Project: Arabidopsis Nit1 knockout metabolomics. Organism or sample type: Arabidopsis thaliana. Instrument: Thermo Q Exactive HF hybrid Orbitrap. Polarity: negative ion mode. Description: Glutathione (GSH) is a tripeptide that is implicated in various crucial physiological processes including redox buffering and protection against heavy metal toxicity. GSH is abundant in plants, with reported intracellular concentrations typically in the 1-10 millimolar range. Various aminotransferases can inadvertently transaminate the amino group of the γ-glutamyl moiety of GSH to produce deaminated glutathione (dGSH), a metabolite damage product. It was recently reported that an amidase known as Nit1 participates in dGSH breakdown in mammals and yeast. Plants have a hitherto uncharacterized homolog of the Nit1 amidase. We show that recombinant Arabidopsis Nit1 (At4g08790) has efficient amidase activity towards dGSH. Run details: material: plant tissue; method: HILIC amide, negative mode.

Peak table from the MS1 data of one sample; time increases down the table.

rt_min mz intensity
6.62 142.0499 2.2e5
6.63 94.9238 2.1e6
6.63 80.9736 4.8e5
6.63 72.9918 3.0e6
6.63 108.9007 8.6e5
6.63 70.9448 7.5e5
6.63 72.9418 6.1e5
6.63 130.8881 5.5e5
6.63 117.0181 4.6e5
6.63 209.9338 3.1e5
6.63 427.1611 2.8e5
6.63 236.9294 2.7e5
6.63 115.9195 2.7e5
6.64 208.9342 2.1e6
6.64 210.9307 1.4e6
6.64 389.1246 7.0e5
6.64 215.0325 7.0e5
6.64 185.0309 7.0e5
6.64 731.1966 5.7e5
6.64 233.0962 4.4e5
6.64 194.9054 4.1e5
6.64 208.0373 2.8e5
6.64 286.9123 2.4e5
6.64 188.0921 2.3e5
6.64 171.0291 2.2e5
6.65 343.0672 3.5e6
6.65 94.9238 3.2e6
6.65 233.0301 2.6e6
6.65 85.0282 2.4e6
6.65 112.9868 2.3e6
6.65 71.0125 2.2e6
6.65 161.0447 1.4e6
6.65 182.0313 1.4e6
6.65 175.0240 1.2e6
6.65 145.0132 1.1e6
6.65 214.9961 1.1e6
6.65 110.8978 1.0e6
6.65 115.0024 8.9e5
6.65 101.0232 8.7e5
6.65 147.0289 8.7e5
6.65 535.1465 8.0e5
6.65 83.0126 7.2e5
6.65 170.8324 6.9e5
6.65 87.0074 6.6e5
6.65 84.7678 6.0e5
6.65 176.0743 6.0e5
6.65 245.0068 5.9e5
6.65 96.9209 5.8e5
6.65 183.0292 4.3e5
6.65 109.0283 4.3e5
6.65 121.0283 3.8e5
6.65 165.0396 3.7e5
6.65 216.0510 3.4e5
6.65 127.0390 3.3e5
6.65 216.9933 3.2e5
6.65 146.8658 3.2e5
6.65 84.7694 3.1e5
6.65 97.0283 3.0e5
6.65 144.8687 3.0e5
6.65 212.9269 3.0e5
6.65 228.9289 2.9e5
6.65 146.0448 2.9e5
6.65 247.0041 2.7e5
6.65 166.8323 2.7e5
6.65 231.0640 2.6e5
6.65 228.9798 2.6e5
6.65 181.0170 2.5e5
6.65 475.1251 2.5e5
6.65 249.0548 2.3e5
6.65 228.0096 2.3e5
6.65 360.1781 2.3e5
6.65 145.0497 2.3e5
6.65 427.0885 2.2e5
6.65 239.0558 2.2e5
6.65 139.0251 2.2e5
6.65 207.0294 2.2e5
6.66 89.0232 2.0e6
6.66 221.0300 1.2e6
6.66 155.8647 7.7e5
6.66 149.0446 6.6e5
6.66 775.1875 6.0e5
6.66 341.0882 2.8e5
6.66 777.1883 2.7e5
6.66 679.1531 2.2e5
6.66 255.8222 2.8e6
6.66 257.8193 2.7e6
6.66 259.8162 1.1e6
6.66 513.0891 8.4e5
6.66 151.0602 6.8e5
6.66 531.0997 5.8e5
6.66 144.0292 4.2e5
6.66 119.9459 3.3e5
6.66 255.0189 2.8e5
6.66 198.8079 2.4e5
6.66 196.8108 2.4e5
6.67 321.0384 2.1e6
6.67 419.1100 8.9e5
6.67 208.0645 8.3e5
6.67 207.8363 8.2e5
6.67 205.8392 8.2e5
6.67 197.0661 3.8e5
6.67 507.1000 3.6e5
6.67 181.8368 3.3e5
6.67 179.8397 3.3e5
6.67 261.8927 2.3e5
6.68 348.0574 3.9e6
6.68 625.1422 1.2e6
6.68 445.9036 7.2e5
6.68 108.0206 6.7e5
6.68 71.2650 6.6e5
6.68 494.1343 6.1e5
6.68 193.8150 5.4e5
6.68 459.0785 5.3e5
6.68 231.9314 5.2e5
6.68 317.1243 5.0e5
6.68 343.0205 4.6e5
6.68 370.0393 4.2e5
6.68 71.2663 3.8e5
6.68 593.1132 3.3e5
6.68 152.0105 3.2e5
6.68 63.4593 3.1e5
6.68 449.8973 2.3e5
6.69 384.9873 4.0e5
6.69 609.0878 3.0e5
6.69 91.0024 1.9e6
6.69 187.8604 3.1e5
6.70 386.0134 5.9e5
6.70 358.9944 4.8e5
6.71 135.9199 4.0e5
6.71 162.9390 3.8e5
6.72 142.9976 1.7e6
6.72 369.0231 5.7e5
6.72 118.9296 5.3e5
6.73 219.0143 7.4e5
6.73 463.0492 2.4e5
6.74 99.0076 2.3e5
6.74 253.0021 2.2e5
6.75 233.0778 7.3e5
6.75 203.0821 5.8e5
6.75 143.0452 4.7e5
6.75 287.0442 4.0e5
6.77 248.0330 1.5e6
6.77 378.2037 4.4e5
6.77 128.9307 3.8e5
6.78 739.2109 7.5e5
6.80 128.9307 7.5e5
6.82 91.0024 1.7e6
6.83 339.1087 3.1e5
6.84 128.0345 1.7e6
6.84 128.9504 4.4e5
6.85 128.9673 2.9e5
6.85 128.9316 1.5e6
6.85 128.9526 1.2e6
6.85 128.9494 2.4e5
6.85 128.9840 1.2e6
6.89 128.5559 2.2e5
6.89 632.7288 2.2e6
6.89 384.8395 4.9e5
6.89 468.8013 4.0e5
6.89 74.2202 3.2e5
6.89 636.7253 3.0e5
6.90 61.9870 1.5e6
6.90 716.6907 1.0e6
6.90 478.0885 6.5e5
6.90 800.6522 5.0e5
6.90 300.8779 4.5e5
6.90 552.7634 3.5e5
6.90 562.0500 3.3e5
6.93 61.9870 1.7e6
6.94 204.0298 3.9e5
6.94 505.1358 3.4e5
6.94 133.0495 3.3e5
6.95 129.0182 2.4e5
6.96 61.9871 1.9e6
6.97 91.0024 1.6e6
6.97 220.0468 1.1e6
6.99 169.0399 2.3e5
7.00 145.9487 6.6e5
7.00 99.0075 4.4e5
7.00 89.0232 3.4e5
7.01 61.9870 3.2e6
7.01 221.0452 3.5e5
7.01 219.0143 1.2e6
7.01 129.0182 4.8e5
7.02 133.0495 8.0e5
7.02 181.0711 2.3e5
7.04 277.1195 3.1e5
7.04 389.1127 2.7e5
7.05 61.9870 2.4e6
7.07 130.0862 1.1e6
7.07 351.1776 4.4e5
7.07 214.0484 2.5e5
7.08 266.0884 2.1e6
7.08 119.0339 1.6e6
7.08 220.0824 1.1e6
7.08 145.9487 9.1e5
7.08 101.0232 7.2e5
7.08 100.0392 2.4e5
7.08 111.0076 2.3e5
7.09 130.9566 4.3e5
